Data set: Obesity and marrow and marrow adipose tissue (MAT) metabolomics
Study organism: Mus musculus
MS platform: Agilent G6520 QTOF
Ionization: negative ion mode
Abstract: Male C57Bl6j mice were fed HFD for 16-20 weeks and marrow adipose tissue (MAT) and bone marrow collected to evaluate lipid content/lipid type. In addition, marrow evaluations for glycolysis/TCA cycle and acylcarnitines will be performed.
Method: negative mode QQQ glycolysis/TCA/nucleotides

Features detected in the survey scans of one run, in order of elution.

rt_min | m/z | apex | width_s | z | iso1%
15.53 | 471.261 | 1.2e3 | 112 | - | -
15.53 | 661.376 | 1.1e3 | 165 | - | -
15.53 | 367.070 | 9.8e2 | 20 | - | -
15.53 | 288.067 | 9.7e2 | 6 | - | -
15.53 | 368.887 | 7.5e2 | 66 | - | -
15.54 | 198.957 | 1.6e3 | 204 | - | -
15.54 | 579.332 | 8.9e2 | 45 | 1 | 39
15.54 | 289.092 | 7.9e2 | 12 | - | -
15.56 | 338.900 | 1.2e3 | 58 | - | -
15.56 | 445.243 | 1.1e3 | 39 | - | -
15.56 | 421.228 | 8.7e2 | 12 | - | -
15.56 | 432.268 | 7.4e2 | 37 | - | -
15.58 | 250.040 | 8.8e2 | 16 | - | -
15.58 | 418.226 | 7.8e2 | 6 | - | -
15.59 | 490.283 | 1.5e3 | 111 | - | -
15.59 | 460.233 | 1.1e3 | 12 | - | -
15.59 | 605.346 | 1.0e3 | 26 | - | -
15.59 | 514.284 | 8.0e2 | 13 | - | -
15.61 | 699.364 | 9.0e2 | 21 | - | -
15.61 | 201.805 | 8.0e2 | 23 | - | -
15.63 | 504.293 | 1.5e3 | 16 | - | -
15.63 | 621.331 | 8.6e2 | 13 | - | -
15.63 | 291.101 | 7.8e2 | 11 | - | -
15.63 | 263.057 | 7.4e2 | 24 | - | -
15.64 | 530.316 | 1.7e3 | 99 | - | -
15.64 | 299.822 | 1.3e3 | 44 | - | -
15.64 | 253.022 | 1.1e3 | 9 | - | -
15.64 | 337.905 | 1.1e3 | 24 | - | -
15.64 | 180.992 | 9.3e2 | 70 | - | -
15.66 | 390.255 | 9.3e2 | 22 | - | -
15.66 | 332.918 | 8.6e2 | 16 | - | -
15.68 | 446.246 | 1.0e3 | 12 | - | -
15.68 | 346.097 | 8.9e2 | 58 | - | -
15.68 | 477.268 | 8.4e2 | 39 | - | -
15.68 | 259.820 | 8.0e2 | 116 | - | -
15.69 | 261.059 | 1.3e3 | 21 | - | -
15.69 | 442.870 | 9.0e2 | 27 | - | -
15.69 | 328.965 | 7.4e2 | 21 | - | -
15.71 | 331.109 | 1.6e3 | 18 | - | -
15.71 | 460.239 | 1.0e3 | 16 | - | -
15.71 | 617.350 | 7.6e2 | 116 | - | -
15.73 | 136.936 | 1.2e3 | 139 | - | -
15.73 | 219.850 | 9.1e2 | 8 | - | -
15.73 | 528.295 | 9.1e2 | 15 | - | -
15.74 | 365.892 | 1.5e3 | 236 | - | -
15.74 | 502.263 | 1.3e3 | 29 | - | -
15.74 | 132.874 | 9.5e2 | 7 | - | -
15.76 | 531.303 | 1.3e3 | 9 | - | -
15.76 | 475.281 | 9.3e2 | 13 | - | -
15.76 | 585.346 | 8.3e2 | 34 | - | -
15.77 | 367.067 | 1.1e3 | 28 | - | -
15.79 | 504.290 | 1.6e3 | 39 | - | -
15.79 | 460.237 | 1.1e3 | 58 | - | -
15.79 | 514.295 | 9.2e2 | 19 | - | -
15.79 | 579.326 | 7.3e2 | 6 | - | -
15.81 | 253.019 | 1.3e3 | 6 | 1 | 27
15.82 | 485.270 | 1.1e3 | 63 | - | -
15.82 | 621.330 | 1.0e3 | 11 | - | -
15.82 | 294.894 | 1.0e3 | 11 | - | -
15.82 | 195.036 | 9.3e2 | 11 | - | -
15.82 | 636.361 | 8.8e2 | 148 | - | -
15.84 | 335.906 | 1.4e3 | 64 | - | -
15.84 | 236.923 | 8.1e2 | 10 | - | -
15.84 | 518.280 | 7.4e2 | 27 | - | -
15.86 | 338.903 | 1.2e3 | 19 | - | -
15.86 | 358.161 | 1.0e3 | 47 | - | -
15.86 | 332.920 | 1.0e3 | 89 | - | -
15.86 | 356.999 | 9.2e2 | 11 | - | -
15.86 | 500.271 | 8.6e2 | 16 | - | -
15.87 | 491.273 | 1.0e3 | 23 | - | -
15.87 | 440.877 | 1.0e3 | 54 | 1 | 27
15.87 | 446.245 | 9.5e2 | 4 | - | -
15.87 | 763.343 | 8.6e2 | 8 | - | -
15.87 | 664.336 | 7.7e2 | 10 | - | -
15.89 | 502.265 | 1.4e3 | 44 | - | -
15.89 | 156.948 | 8.2e2 | 28 | - | -
15.89 | 177.038 | 8.2e2 | 16 | - | -
15.91 | 431.188 | 1.2e3 | 59 | - | -
15.91 | 464.274 | 7.7e2 | 23 | - | -
15.92 | 348.878 | 1.3e3 | 15 | - | -
15.92 | 299.821 | 1.2e3 | 10 | - | -
15.92 | 527.285 | 1.2e3 | 10 | - | -
15.92 | 474.255 | 1.0e3 | 13 | - | -
15.92 | 155.948 | 8.4e2 | 62 | - | -
15.92 | 511.286 | 7.8e2 | 11 | - | -
15.94 | 697.354 | 1.2e3 | 164 | - | -
15.94 | 421.227 | 1.1e3 | 13 | - | -
15.94 | 380.977 | 8.6e2 | 68 | - | -
15.94 | 360.144 | 8.1e2 | 31 | - | -
15.96 | 272.889 | 1.1e3 | 28 | - | -
15.96 | 403.194 | 8.8e2 | 19 | - | -
15.97 | 261.060 | 1.2e3 | 41 | - | -
15.97 | 180.992 | 9.6e2 | 23 | - | -
15.97 | 458.223 | 8.4e2 | 4 | - | -
15.99 | 212.932 | 1.4e3 | 26 | - | -
15.99 | 257.931 | 1.4e3 | 13 | - | -
15.99 | 397.864 | 7.7e2 | 15 | - | -
16.01 | 389.129 | 1.3e3 | 29 | - | -
16.01 | 531.303 | 1.2e3 | 10 | - | -
16.01 | 221.845 | 1.1e3 | 65 | - | -
